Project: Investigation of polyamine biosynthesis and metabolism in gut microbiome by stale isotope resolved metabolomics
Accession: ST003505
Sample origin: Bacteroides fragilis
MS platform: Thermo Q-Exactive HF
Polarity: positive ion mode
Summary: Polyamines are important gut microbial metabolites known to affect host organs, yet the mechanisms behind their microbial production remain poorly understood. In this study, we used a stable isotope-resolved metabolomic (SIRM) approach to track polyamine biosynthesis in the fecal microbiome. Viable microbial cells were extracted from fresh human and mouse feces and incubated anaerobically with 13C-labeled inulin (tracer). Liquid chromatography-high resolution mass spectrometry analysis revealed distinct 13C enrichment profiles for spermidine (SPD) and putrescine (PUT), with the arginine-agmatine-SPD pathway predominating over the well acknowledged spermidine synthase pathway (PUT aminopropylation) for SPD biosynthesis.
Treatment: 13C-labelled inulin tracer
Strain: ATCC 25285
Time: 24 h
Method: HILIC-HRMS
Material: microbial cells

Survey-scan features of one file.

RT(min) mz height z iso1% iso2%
17.53 112.0871 3.6e5 - - -
17.53 74.0970 5.8e5 - - -
17.53 133.0971 2.7e5 - - -
17.54 84.0813 5.8e5 - - -
17.54 103.1314 3.0e5 - - -
17.55 101.0798 4.2e5 - - -
17.55 116.0708 3.3e5 - - -
17.58 59.0610 2.5e6 - - -
17.58 113.1076 3.2e5 - - -
17.58 130.0863 2.3e5 - - -
17.59 147.1127 1.2e6 - - -
17.59 128.0707 4.8e5 - - -
17.60 84.0813 5.2e5 - - -
17.60 112.0872 3.4e5 - - -
17.60 127.0979 7.0e5 - - -
17.62 111.0919 3.6e5 - - -
17.63 131.0815 3.0e5 - - -
17.64 113.1075 3.2e5 - - -
17.64 59.0611 2.8e6 - - -
17.65 112.0872 3.0e5 - - -
17.67 84.0813 4.6e5 - - -
17.68 131.0815 3.0e5 - - -
17.69 59.0611 2.7e6 - - -
17.71 74.0970 5.4e5 - - -
17.73 59.0611 2.7e6 - - -
17.73 127.0979 5.0e5 - - -
17.73 101.0794 4.6e5 - - -
17.73 130.1591 4.2e5 - - -
17.73 113.1076 3.3e5 - - -
17.74 111.0919 3.1e5 - - -
17.76 101.0798 3.9e5 - - -
17.77 74.0970 5.2e5 - - -
17.78 59.0611 2.6e6 - - -
17.79 86.0605 2.3e5 - - -
17.79 84.0813 4.7e5 - - -
17.79 103.1314 3.0e5 - - -
17.82 128.0707 3.9e5 - - -
17.82 133.0972 2.9e5 - - -
17.84 84.0813 4.0e5 - - -
17.85 59.0611 2.7e6 - - -
17.86 84.0813 4.1e5 - - -
17.88 114.0915 5.9e5 - - -
17.88 111.0919 3.9e5 - - -
17.88 133.0971 2.9e5 - - -
17.88 112.0871 2.3e5 - - -
17.90 112.0871 2.4e5 - - -
17.90 59.0611 2.7e6 - - -
17.90 84.0813 4.3e5 - - -
17.91 128.0707 3.6e5 - - -
17.95 147.1127 1.1e6 - - -
17.95 113.1075 3.4e5 - - -
17.96 74.0970 5.6e5 - - -
17.97 59.0611 2.7e6 - - -
17.97 147.5872 1.2e6 - - -
17.97 114.0915 5.9e5 - - -
17.98 130.0975 6.5e5 - - -
17.99 147.1127 1.0e6 - - -
18.01 59.0611 2.7e6 - - -
18.02 74.0971 5.3e5 - - -
18.02 130.0975 6.2e5 - - -
18.03 132.1131 5.9e5 - - -
18.03 84.0813 3.5e5 - - -
18.04 128.0707 3.3e5 - - -
18.05 133.0971 2.9e5 - - -
18.07 101.0794 4.5e5 - - -
18.07 59.0611 2.7e6 - - -
18.07 130.0975 5.9e5 - - -
18.07 74.0970 5.5e5 - - -
18.07 84.0813 3.7e5 - - -
18.08 111.0919 3.8e5 - - -
18.11 114.0915 5.7e5 - - -
18.11 294.1669 8.1e5 - - -
18.11 132.1131 6.1e5 - - -
18.11 84.0813 3.6e5 - - -
18.11 133.0971 2.8e5 - - -
18.12 116.0708 2.8e5 1 9 -
18.13 86.0969 2.4e5 - - -
18.13 132.1131 5.7e5 1 7 -
18.14 59.0611 2.6e6 - - -
18.15 101.0797 4.0e5 - - -
18.15 133.0971 2.9e5 - - -
18.16 74.0970 5.1e5 - - -
18.16 101.0797 4.2e5 - - -
18.17 59.0611 2.6e6 - - -
18.18 133.0971 2.7e5 - - -
18.18 130.0975 5.1e5 - - -
18.19 131.0815 2.7e5 - - -
18.20 84.0813 3.8e5 - - -
18.21 114.0915 5.7e5 - - -
18.22 59.0611 2.5e6 - - -
18.23 84.0813 3.0e5 - - -
18.24 133.0971 3.0e5 - - -
18.24 128.0706 2.7e5 - - -
18.26 84.0813 3.1e5 - - -
18.28 59.0611 2.3e6 - - -
18.28 131.0815 2.8e5 - - -
18.30 114.0915 5.2e5 - - -
18.31 84.0813 3.0e5 - - -
18.31 128.0706 2.8e5 - - -
18.35 130.0975 5.0e5 - - -
18.36 86.0969 2.6e5 - - -
18.38 59.0611 2.4e6 - - -
18.38 74.0970 5.3e5 - - -
18.39 132.1131 2.9e5 - - -
18.39 84.0813 2.9e5 - - -
18.39 103.1318 2.4e5 - - -
18.40 114.0916 5.4e5 - - -
18.41 59.0611 2.5e6 - - -
18.41 74.0970 5.9e5 - - -
18.41 130.0975 4.9e5 - - -
18.41 133.0971 2.8e5 - - -
18.41 128.0707 2.6e5 - - -
18.42 114.0915 5.7e5 - - -
18.43 74.0970 5.1e5 - - -
18.43 133.0972 2.7e5 - - -
18.44 59.0611 2.3e6 - - -
18.45 128.0706 2.4e5 - - -
18.45 114.0915 5.4e5 - - -
18.45 84.0813 2.8e5 - - -
18.46 59.0611 2.4e6 - - -
18.47 86.0605 2.4e5 - - -
18.47 86.0969 2.4e5 - - -
18.47 133.0971 2.7e5 - - -
18.48 103.1233 2.3e5 - - -
18.48 89.0799 2.3e5 - - -
18.48 86.0969 2.5e5 - - -
18.50 84.0813 2.7e5 - - -
18.50 101.0798 4.2e5 - - -
18.51 59.0611 2.2e6 - - -
18.52 114.0916 5.6e5 - - -
18.52 130.0975 5.0e5 - - -
18.52 74.0970 5.8e5 - - -
18.52 111.0919 4.0e5 - - -
18.52 128.0706 2.5e5 - - -
18.53 86.0969 2.7e5 - - -
18.53 86.0605 2.4e5 - - -
18.55 133.0971 2.9e5 - - -
18.55 114.0915 5.7e5 - - -
18.55 86.0605 2.4e5 - - -
18.57 59.0611 2.3e6 - - -
18.57 130.0975 4.6e5 - - -
18.57 84.0812 2.9e5 - - -
18.58 59.0611 2.4e6 - - -
18.58 145.1083 1.1e6 - - -
18.59 86.0605 2.4e5 - - -
18.62 59.0611 2.5e6 - - -
18.62 145.1082 1.1e6 - - -
18.62 74.0970 5.6e5 - - -
18.63 130.0975 4.9e5 - - -
18.64 114.0915 5.3e5 - - -
18.64 86.0605 2.4e5 1 6 -
18.65 74.0970 5.7e5 - - -
18.65 128.0706 2.4e5 - - -
18.65 86.0969 3.0e5 - - -
18.65 131.0815 2.7e5 - - -
18.65 84.0813 2.8e5 - - -
18.67 114.0918 4.9e5 - - -
18.68 59.0611 2.2e6 - - -
18.70 59.0611 2.3e6 - - -
18.71 89.0795 3.1e5 - - -
18.71 114.0916 5.0e5 - - -
18.73 86.0969 2.4e5 - - -
18.74 59.0610 2.0e6 - - -
18.74 130.0975 4.8e5 - - -
18.75 74.0971 5.1e5 - - -
18.75 86.0969 2.7e5 - - -
18.75 59.0611 2.4e6 - - -
18.76 131.0815 2.3e5 - - -
18.78 59.0611 2.2e6 - - -
18.78 131.0815 2.5e5 - - -
18.78 114.0915 5.4e5 - - -
18.80 86.0969 3.0e5 - - -
18.80 128.0707 2.3e5 - - -
18.81 86.0605 2.5e5 - - -
18.83 74.0970 5.9e5 - - -
18.83 130.0975 5.5e5 - - -
18.83 103.1233 2.7e5 - - -
18.83 59.0611 2.2e6 - - -
18.85 103.1314 2.5e5 - - -
18.85 114.0915 5.3e5 - - -
18.85 116.0708 2.8e5 - - -
18.85 104.0709 2.0e6 - - -
18.85 59.0611 2.0e6 - - -
18.85 133.0971 2.8e5 - - -
18.85 86.0605 2.4e5 1 5 -
18.86 130.0975 5.6e5 - - -
18.87 103.1236 2.3e5 - - -
18.88 101.0794 4.6e5 - - -
18.89 74.0970 5.2e5 1 6 -
18.91 114.0915 5.3e5 - - -
18.92 74.0970 5.3e5 - - -
18.92 133.0971 2.6e5 - - -
18.93 59.0611 2.0e6 - - -
18.95 74.0970 4.9e5 - - -
18.95 86.0969 2.8e5 - - -
18.97 59.0611 2.1e6 - - -
18.97 74.0970 5.3e5 - - -
18.99 145.1083 5.0e5 - - -
19.01 145.1083 4.7e5 - - -
19.02 86.0969 2.5e5 - - -
